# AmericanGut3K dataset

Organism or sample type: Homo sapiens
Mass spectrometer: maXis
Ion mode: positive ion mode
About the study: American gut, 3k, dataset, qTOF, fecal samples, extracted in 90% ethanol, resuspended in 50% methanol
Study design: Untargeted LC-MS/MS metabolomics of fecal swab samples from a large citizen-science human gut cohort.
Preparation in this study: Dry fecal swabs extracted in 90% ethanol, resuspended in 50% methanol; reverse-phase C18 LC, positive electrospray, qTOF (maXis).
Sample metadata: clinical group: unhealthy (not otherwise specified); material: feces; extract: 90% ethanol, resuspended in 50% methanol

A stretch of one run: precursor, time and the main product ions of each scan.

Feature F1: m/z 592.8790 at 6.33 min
m/z         norm. int.
592.883     100
89.058      55
177.111     40
451.227     31
102.066     27
584.871     25
133.082     24
584.366     24
243.151     23
291.228     18
124.078     17
147.071     16
582.399     16
591.342     16
247.207     15
495.259     15
355.226     15
121.062     14
311.201     14
336.249     14
359.744     14
548.873     13

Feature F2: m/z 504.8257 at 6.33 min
m/z         norm. int.
171.136     100
153.126     74
85.102      49
177.112     42
221.138     41
133.084     37
199.125     37
496.308     30
359.284     26
89.057      25
495.258     23
121.063     23
155.103     22
80.054      21
124.080     20
189.147     20
333.212     20
243.154     19
433.237     18
137.135     17
377.749     15
247.209     15

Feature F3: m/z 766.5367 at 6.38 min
m/z         norm. int.
766.532     100
133.085     18
89.057      14
291.234     12
763.503     12
764.484     10
685.373     8
247.205     7
121.064     7
87.044      7
135.078     7
177.112     6
289.259     6
763.419     6
292.234     5
679.959     5
725.430     4
746.516     4
749.485     4
111.071     4
381.133     4
655.352     4

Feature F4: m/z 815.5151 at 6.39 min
m/z         norm. int.
815.513     100
811.548     3
812.571     3
184.073     2
133.085     2
813.415     2
813.499     2
811.416     2
812.417     2
730.395     2
571.386     1
709.686     1
729.403     1
222.108     1
267.082     1
589.493     1
752.390     1
173.082     1
179.111     1
646.033     1
93.068      1
247.200     1

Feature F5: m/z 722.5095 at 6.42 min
m/z         norm. int.
722.511     100
133.085     29
665.348     25
89.059      23
705.464     20
666.359     15
291.238     14
719.375     12
165.087     11
273.223     11
425.263     11
199.148     11
720.411     10
247.207     10
87.045      9
719.895     9
485.293     9
147.078     8
663.372     8
605.363     8
135.113     8
85.099      8

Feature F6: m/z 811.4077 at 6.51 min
m/z         norm. int.
811.413     100
752.396     23
751.390     19
809.420     18
572.328     12
511.308     10
632.347     10
749.408     10
809.554     8
691.386     7
631.347     7
807.512     7
145.102     7
89.061      6
691.360     6
185.127     5
807.559     5
552.610     5
692.375     5
211.142     5
370.057     5
689.411     5

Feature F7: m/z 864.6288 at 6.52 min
m/z         norm. int.
864.635     100
862.511     26
89.058      25
861.534     23
103.037     15
133.084     15
862.179     14
861.598     14
307.239     13
169.194     13
181.106     12
266.162     12
534.538     11
807.413     11
847.586     10
161.117     10
737.304     10
221.132     10
830.512     10
861.197     10
862.706     9
568.412     9

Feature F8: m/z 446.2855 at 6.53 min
m/z         norm. int.
446.287     100
166.087     24
89.057      22
144.073     16
177.110     15
85.100      15
133.082     15
272.210     14
207.138     10
164.104     9
188.106     9
258.252     9
444.779     9
134.093     9
254.147     8
444.319     8
232.123     8
102.067     7
142.088     7
303.274     7
179.141     7
208.989     7

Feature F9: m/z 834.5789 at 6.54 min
m/z         norm. int.
834.579     100
781.523     18
103.037     14
177.113     13
89.060      12
830.519     9
782.535     9
147.060     8
117.092     8
301.270     7
161.121     6
428.237     6
233.026     5
406.252     5
242.161     5
686.893     5
818.570     5
121.070     5
779.524     5
381.281     5
524.539     5
473.252     5

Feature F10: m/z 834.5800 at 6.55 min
m/z         norm. int.
834.582     100
103.036     26
781.515     18
831.456     16
177.111     14
773.482     12
831.508     10
351.230     10
695.492     9
457.958     9
280.173     9
279.829     8
241.073     8
817.546     8
721.448     8
101.057     7
117.089     7
802.949     7
832.362     7
159.115     7
313.194     7
221.130     7

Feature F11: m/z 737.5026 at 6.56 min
m/z         norm. int.
737.503     100
617.324     4
177.107     2
734.549     2
129.059     2
134.102     2
733.536     2
734.427     2
184.074     2
629.357     2
735.435     2
678.352     2
735.472     2
561.162     1
140.957     1
378.249     1
399.231     1
273.127     1
679.364     1
719.425     1
155.096     1
222.122     1

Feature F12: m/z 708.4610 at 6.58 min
m/z         norm. int.
708.463     100
649.451     25
650.448     9
651.459     6
704.526     4
705.501     3
652.438     3
167.084     2
473.101     2
645.884     2
261.219     2
250.259     2
413.202     2
146.029     2
639.033     2
188.096     2
247.205     2
382.732     2
395.212     2
582.765     2
695.755     2
199.094     2

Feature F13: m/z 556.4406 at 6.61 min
m/z         norm. int.
556.446     100
89.058      60
103.037     42
539.409     39
553.339     34
133.087     31
257.249     27
553.303     23
371.227     20
221.137     18
301.268     18
540.423     17
554.396     16
177.110     16
144.077     15
169.198     14
553.400     13
147.061     11
175.095     11
191.100     11
161.119     11
189.165     10

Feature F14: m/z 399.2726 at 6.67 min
m/z         norm. int.
399.268     100
125.060     10
331.956     8
190.094     7
263.132     7
299.132     7
367.996     7
121.100     7
286.001     7
290.785     7
115.958     7
299.251     7
185.049     6
255.140     6
397.258     6
368.893     6
381.260     5

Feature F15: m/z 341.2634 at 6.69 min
m/z         norm. int.
341.266     100
245.128     11
203.111     7
339.253     7
324.240     6
99.989      5

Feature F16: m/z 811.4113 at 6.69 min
m/z         norm. int.
811.409     100
809.432     31
751.398     18
691.358     17
184.073     12
752.388     12
749.429     11
809.499     11
89.058      10
223.152     10
369.280     9
728.723     8
185.132     8
789.411     8
117.068     7
155.084     7
480.934     7
631.367     7
133.087     7
509.311     6
750.317     6
147.118     6

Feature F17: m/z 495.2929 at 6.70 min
m/z         norm. int.
495.299     100
493.304     13
375.253     10
392.748     10
146.105     9
475.301     8
376.249     7
198.951     7
384.764     7
433.297     6
166.975     6
439.046     6
394.283     6
438.214     6
438.332     6
141.163     5
379.246     5
89.062      5
271.995     5
109.103     5
186.128     5
177.119     5

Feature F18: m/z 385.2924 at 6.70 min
m/z         norm. int.
385.289     100
187.108     10
273.263     10
95.084      7
82.944      6
371.229     6
152.150     6
345.214     6
227.112     5

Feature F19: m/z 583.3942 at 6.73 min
m/z         norm. int.
581.328     100
521.313     24
188.101     15
89.058      13
461.293     12
459.689     9
177.105     9
522.309     9
133.086     7
479.258     6
259.242     6
146.094     6
401.262     6
481.315     6
428.947     5
233.129     5
505.299     5
518.964     5
571.911     5
575.404     5
293.188     5
572.398     5

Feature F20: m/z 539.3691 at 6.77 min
m/z         norm. int.
89.057      100
539.372     98
530.854     78
133.082     71
537.317     70
531.370     59
289.162     47
439.251     44
103.039     39
177.107     35
188.102     33
309.117     32
531.326     31
80.053      28
191.097     27
146.093     26
199.124     26
166.086     25
175.101     24
252.084     23
376.263     23
302.222     22

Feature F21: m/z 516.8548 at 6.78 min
m/z         norm. int.
516.862     100
301.214     96
133.083     84
508.352     71
210.116     65
417.243     48
177.110     47
515.302     43
417.736     42
89.058      41
255.147     40
157.094     39
377.214     38
176.144     35
86.103      32
87.045      32
175.124     31
506.380     30
127.150     28
504.334     28
411.103     27
81.029      26

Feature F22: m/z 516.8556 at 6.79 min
m/z         norm. int.
89.058      100
133.087     95
117.088     76
177.109     38
188.109     35
233.174     34
279.204     34
244.163     34
221.133     31
514.728     31
406.747     30
389.255     28
506.331     28
210.123     27
323.753     26
135.111     25
175.125     25
196.107     24
265.164     24
144.076     23
507.363     23
103.081     23

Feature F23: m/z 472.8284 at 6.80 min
m/z         norm. int.
133.084     100
89.061      56
251.058     43
183.210     39
144.075     32
166.089     32
188.102     31
362.212     29
363.179     28
464.317     28
177.117     23
233.227     23
85.103      22
141.028     21
470.530     21
233.120     20
276.162     20
235.148     20
453.343     20
353.730     19
271.159     19
87.040      18

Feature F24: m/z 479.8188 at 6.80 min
m/z         norm. int.
133.084     100
89.058      70
380.211     64
476.795     63
173.080     49
103.035     48
465.379     48
471.809     48
419.226     43
289.162     42
477.303     36
103.074     33
221.137     32
141.165     29
471.303     28
217.101     26
177.107     25
472.301     24
207.117     23
210.119     23
235.112     23
309.228     23

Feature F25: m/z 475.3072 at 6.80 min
m/z         norm. int.
475.306     100
133.085     16
363.168     15
89.058      15
251.046     14
97.103      13
177.113     13
134.088     12
419.237     11
472.293     11
373.223     9
188.101     9
464.315     8
121.060     8
149.132     8
144.075     7
147.065     7
166.089     7
472.831     7
473.297     7
307.109     7
374.215     6

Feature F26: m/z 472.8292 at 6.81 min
m/z         norm. int.
188.107     100
89.057      93
133.085     72
177.113     57
166.090     48
462.343     48
471.277     48
144.074     47
232.132     42
210.114     36
362.218     35
146.091     34
464.821     33
464.320     31
363.174     30
103.042     30
377.227     27
317.971     26
97.104      25
189.099     23
370.957     23
465.317     23

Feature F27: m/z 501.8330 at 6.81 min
m/z         norm. int.
117.090     100
501.829     55
175.134     52
99.080      44
499.304     20
301.217     20
305.257     17
279.203     16
323.231     16
103.036     16
155.096     15
345.746     15
89.057      14
177.109     14
265.165     14
283.147     14
389.233     14
111.073     14
140.071     14
311.176     14
336.253     14
493.321     14

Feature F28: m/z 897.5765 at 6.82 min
m/z         norm. int.
897.577     100
839.575     12
893.620     10
840.573     7
895.468     6
894.632     5
717.396     3
890.761     3
894.736     3
103.041     3
895.644     2
715.393     2
393.316     2
835.469     2
638.348     2
839.497     2
877.630     2
896.006     2
706.076     2
721.735     2
183.205     2
615.340     2

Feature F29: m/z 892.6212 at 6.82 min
m/z         norm. int.
892.625     100
839.566     19
255.229     19
133.086     12
89.059      12
831.487     11
103.037     11
456.038     11
595.358     10
253.103     9
271.262     9
131.070     9
781.447     9
835.454     9
333.355     9
353.224     9
557.401     8
652.044     8
134.094     7
335.243     7
657.393     7
191.099     7

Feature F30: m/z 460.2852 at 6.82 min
m/z         norm. int.
460.282     100
155.098     17
103.038     16
457.320     10
177.110     9
103.076     8
177.084     8
168.102     8
89.057      8
261.130     8
323.732     8
195.094     8
449.298     7
84.883      7
182.092     7
173.094     7
113.057     7
207.123     7
249.143     7
291.230     7
301.222     7
345.949     7

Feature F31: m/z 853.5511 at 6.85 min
m/z         norm. int.
853.550     100
795.542     15
851.434     12
796.548     7
849.621     4
851.573     4
553.338     3
850.598     3
103.037     3
481.349     2
731.411     2
309.209     2
289.187     2
791.470     2
851.906     2
447.195     2
671.356     2
551.342     2
796.489     2
178.111     1
672.387     1
818.863     1

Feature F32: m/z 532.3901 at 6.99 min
m/z         norm. int.
532.391     100
175.132     36
99.077      15
117.086     11
146.111     11
147.081     8
293.891     8
95.083      8
115.071     8
516.236     8
367.741     7
489.769     7
408.311     6
133.086     6
530.479     6
103.050     6
172.120     6
262.203     6
142.068     5
289.198     5
407.300     5
413.298     5

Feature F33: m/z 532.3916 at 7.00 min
m/z         norm. int.
117.088     100
175.131     82
233.174     46
532.393     44
133.083     14
108.085     12
86.094      11
218.240     11
170.015     11
101.096     10
262.204     10
291.209     9
352.339     9
413.268     9
393.293     9
99.078      9
177.149     8
511.028     8
208.953     8
430.837     8
327.036     7
373.075     7

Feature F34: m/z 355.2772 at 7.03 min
m/z         norm. int.
355.280     100
331.303     38
77.004      12
314.286     9
100.066     8
244.180     6
313.287     6
311.280     5
353.289     5
214.098     4
113.073     4
353.159     4
165.122     4
117.069     4
258.179     4
295.279     4
101.043     3
232.223     3
251.271     3
130.067     3
331.249     3

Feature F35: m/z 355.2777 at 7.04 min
m/z         norm. int.
355.280     100
331.303     38
99.063      22
147.081     9
95.012      8
113.079     7
85.047      7
77.003      6
173.090     6
231.217     6
86.102      6
117.072     6
329.287     6
101.040     6
266.022     5
296.152     5
149.097     5
185.135     5
153.162     5
213.110     5
256.228     5
331.233     5

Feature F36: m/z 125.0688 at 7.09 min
m/z         norm. int.
125.071     100
114.949     29
84.066      19
107.062     18
83.061      12

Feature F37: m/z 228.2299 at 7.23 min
m/z         norm. int.
228.232     100
169.123     9
83.084      8
103.956     7
111.082     7
204.969     7
177.172     6
211.097     5

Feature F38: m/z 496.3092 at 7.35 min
m/z         norm. int.
496.314     100
103.039     18
195.093     16
200.127     16
293.728     11
85.102      10
199.129     9
133.088     9
89.058      7
480.387     7
380.199     7
493.298     7
457.360     6
485.306     6
147.063     6
208.111     6
232.012     6
326.258     6
207.120     6
329.311     5
158.981     5
380.248     5

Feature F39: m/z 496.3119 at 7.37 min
m/z         norm. int.
496.312     100
494.321     12
177.114     7
485.328     7
104.043     7
89.057      6
133.087     6
103.037     5
494.560     5
85.101      4
132.074     4
151.067     4
103.075     4
297.130     4
86.866      4
370.291     4
457.357     4
155.008     4
359.264     4
80.055      4
283.258     4
324.730     4

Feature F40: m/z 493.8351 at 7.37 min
m/z         norm. int.
177.114     100
103.036     79
315.228     79
99.115      77
463.254     68
254.150     66
117.094     60
195.091     55
485.797     52
207.134     51
271.208     45
380.196     45
132.071     44
357.688     44
127.146     43
235.063     42
239.903     40
100.121     38
136.056     38
399.260     38
216.968     36
89.056      34

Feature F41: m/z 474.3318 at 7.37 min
m/z         norm. int.
471.335     100
98.979      50
239.122     36
133.090     36
157.121     36
466.470     34
210.111     33
234.191     33
89.059      29
472.356     29
212.949     28
472.008     28
168.107     25
359.256     25
191.091     24
235.949     24
274.164     24
331.159     24
310.125     23
331.108     23
239.143     20
461.293     20

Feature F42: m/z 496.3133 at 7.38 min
m/z         norm. int.
496.314     100
103.036     12
384.726     10
177.113     9
380.199     7
173.083     7
144.079     6
337.235     6
288.720     6
163.098     5
123.118     5
161.100     5
117.066     5
327.171     5
89.059      4
339.277     4
377.203     4
315.730     4
335.179     4
166.089     4
168.182     4
111.116     4

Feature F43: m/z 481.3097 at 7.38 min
m/z         norm. int.
481.309     100
239.236     10
283.256     10
83.081      9
309.181     8
89.062      7
370.727     7
215.183     7
220.071     7
155.098     6
443.379     6
271.208     6
188.101     6
166.090     5
291.271     5
348.267     5
131.069     5
362.719     5
295.194     5
90.970      4
333.199     4
466.304     4

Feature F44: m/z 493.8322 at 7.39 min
m/z         norm. int.
283.262     100
485.303     100
490.851     95
493.830     90
166.090     89
133.083     87
299.305     80
152.073     77
103.039     74
377.207     69
202.114     64
199.122     61
306.920     57
173.081     56
151.109     54
315.229     52
380.673     52
183.048     49
233.176     48
240.086     48
91.071      46
291.068     46

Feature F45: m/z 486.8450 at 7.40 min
m/z         norm. int.
373.211     100
166.085     56
421.259     44
133.083     41
434.149     31
478.355     28
210.121     26
373.716     25
89.058      24
301.130     24
481.187     24
80.947      23
263.079     23
291.735     23
333.165     23
81.030      22
219.121     22
211.250     20
212.247     20
265.168     20
427.277     19
479.346     19

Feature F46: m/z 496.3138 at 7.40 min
m/z         norm. int.
496.315     100
283.254     15
293.227     10
86.105      10
182.085     10
133.082     8
357.167     8
211.040     8
327.185     8
281.897     7
89.058      7
103.033     7
111.118     6
119.068     6
117.090     6
300.811     6
359.209     6
479.579     6
481.246     6
248.129     5
393.166     5
485.328     5

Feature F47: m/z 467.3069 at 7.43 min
m/z         norm. int.
467.310     100
351.199     14
117.091     14
465.312     10
221.139     9
233.134     8
284.803     7
85.102      7
103.073     6
349.301     6
153.085     6
168.026     6
297.126     6
465.230     6
219.078     6
177.113     5
178.112     5
405.307     5
191.137     5
262.261     5
442.410     5
187.933     5

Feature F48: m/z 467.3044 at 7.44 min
m/z         norm. int.
117.094     100
370.192     72
90.061      63
131.070     63
188.098     63
465.312     63
99.114      55
132.939     55
159.139     53
227.199     53
157.123     52
291.899     50
151.112     48
137.103     45
449.229     38
118.093     37
171.119     37
191.127     37
309.220     33
137.008     32
233.178     32
407.247     27

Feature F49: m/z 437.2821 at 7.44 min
m/z         norm. int.
98.983      100
237.226     8
124.087     7
116.067     6
377.264     6
435.236     5
267.167     5
435.294     5
109.102     4
163.150     4

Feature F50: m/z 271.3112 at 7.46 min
m/z         norm. int.
95.082      100
231.118     92
226.125     64

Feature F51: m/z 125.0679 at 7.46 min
m/z         norm. int.
107.057     100
83.065      45
84.040      31

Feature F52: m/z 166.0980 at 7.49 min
m/z         norm. int.
166.095     100
124.085     32
123.076     7
125.067     6
123.089     5
80.945      4

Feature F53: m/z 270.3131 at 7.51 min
m/z         norm. int.
270.314     100
227.184     5
113.058     5
85.099      5
149.131     5
93.065      4
253.066     4
211.044     4
151.146     3
169.196     3
252.195     3
267.986     2

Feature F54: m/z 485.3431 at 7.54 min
m/z         norm. int.
485.344     100
482.262     15
465.230     11
219.136     10
247.158     9
483.354     9
428.338     8
384.174     8
483.235     7
447.714     7
284.818     7
286.986     7
465.345     5

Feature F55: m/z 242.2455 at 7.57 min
m/z         norm. int.
242.247     100
127.146     12
85.099      11
184.877     6
111.073     5
109.100     4
113.128     4

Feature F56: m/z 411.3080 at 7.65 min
m/z         norm. int.
411.311     100
346.428     12
205.071     11
149.129     10
299.110     10
372.181     10
216.102     8
409.332     8
172.987     6
367.265     5
175.014     5
304.126     5
391.292     5

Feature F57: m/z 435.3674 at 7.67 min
m/z         norm. int.
98.983      100
116.993     13
267.168     6
133.085     5
177.175     5
433.689     5
103.051     4

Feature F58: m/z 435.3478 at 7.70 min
m/z         norm. int.
98.982      100
267.178     12
116.993     9
166.093     6
345.163     5
433.294     5
152.006     4
293.144     4

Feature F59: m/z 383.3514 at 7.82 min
m/z         norm. int.
109.099     100
127.110     27
338.342     26
381.296     21
95.084      11
86.095      11
365.334     10
186.079     7
239.226     7
128.116     6
244.125     6
305.307     5
81.071      5
321.317     5
340.346     5

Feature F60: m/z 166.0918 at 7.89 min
m/z         norm. int.
124.085     100
166.095     78
83.057      15
125.093     8
110.051     8
84.043      7
123.089     5
148.112     5
149.044     5

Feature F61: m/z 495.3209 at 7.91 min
m/z         norm. int.
495.320     100
98.983      53
311.293     47
267.168     25
133.085     17
310.199     12
435.339     12
143.005     11
155.097     11
493.330     10
492.280     9
457.355     8
107.069     8
457.100     8
284.176     7
312.301     7
145.104     7
381.262     7
475.405     7
309.188     7
290.156     6
434.277     6

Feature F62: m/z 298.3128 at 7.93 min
m/z         norm. int.
256.262     100
298.311     88
257.268     44
97.102      10
91.055      8
258.270     7
149.085     5
169.160     5
84.079      5
111.117     5
102.088     4
168.036     4
211.127     4

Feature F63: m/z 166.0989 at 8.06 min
m/z         norm. int.
166.096     100
124.085     46
125.073     13
149.092     6
84.044      6
